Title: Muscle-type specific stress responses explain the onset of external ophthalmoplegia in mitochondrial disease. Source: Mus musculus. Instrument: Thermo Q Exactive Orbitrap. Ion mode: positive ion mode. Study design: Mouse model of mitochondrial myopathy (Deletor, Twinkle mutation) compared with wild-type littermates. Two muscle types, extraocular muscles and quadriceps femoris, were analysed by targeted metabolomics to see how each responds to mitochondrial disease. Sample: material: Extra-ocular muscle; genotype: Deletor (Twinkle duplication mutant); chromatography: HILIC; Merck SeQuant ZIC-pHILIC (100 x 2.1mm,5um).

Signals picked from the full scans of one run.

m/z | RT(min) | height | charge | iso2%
254.123 | 7.38 | 2.8e5 | - | -
412.234 | 7.38 | 1.5e5 | - | -
328.223 | 7.40 | 5.5e5 | - | -
139.050 | 7.40 | 2.3e5 | - | -
138.084 | 7.40 | 1.0e5 | - | -
368.191 | 7.41 | 1.2e6 | 1 | -
172.116 | 7.41 | 3.6e5 | - | -
186.087 | 7.41 | 1.6e5 | - | -
688.155 | 7.41 | 1.4e5 | - | -
404.187 | 7.41 | 1.1e5 | - | -
359.103 | 7.43 | 1.9e6 | - | -
58.065 | 7.43 | 1.2e6 | - | -
239.148 | 7.43 | 1.3e5 | - | -
134.081 | 7.43 | 1.1e5 | - | -
115.086 | 7.43 | 1.1e5 | - | -
84.044 | 7.45 | 6.0e5 | - | -
266.151 | 7.45 | 4.5e5 | - | -
141.066 | 7.45 | 3.9e5 | - | -
263.196 | 7.45 | 3.1e5 | - | -
490.197 | 7.45 | 2.8e5 | - | -
119.070 | 7.45 | 2.6e5 | - | -
102.055 | 7.47 | 1.8e6 | - | -
144.982 | 7.47 | 8.6e5 | - | -
120.102 | 7.47 | 6.7e5 | - | -
205.119 | 7.47 | 6.1e5 | - | -
165.076 | 7.47 | 5.8e5 | - | -
192.159 | 7.47 | 3.3e5 | - | -
261.127 | 7.47 | 2.5e5 | - | -
328.160 | 7.47 | 2.4e5 | - | -
646.287 | 7.47 | 1.9e5 | - | -
222.112 | 7.47 | 1.9e5 | - | -
177.087 | 7.47 | 1.5e5 | - | -
149.023 | 7.47 | 1.4e5 | - | -
194.085 | 7.49 | 1.8e6 | - | -
308.181 | 7.49 | 8.6e5 | - | -
276.155 | 7.49 | 6.8e5 | - | -
200.237 | 7.49 | 2.7e5 | - | -
256.175 | 7.49 | 1.9e5 | - | -
90.091 | 7.49 | 1.7e5 | - | -
145.061 | 7.51 | 1.9e6 | 1 | -
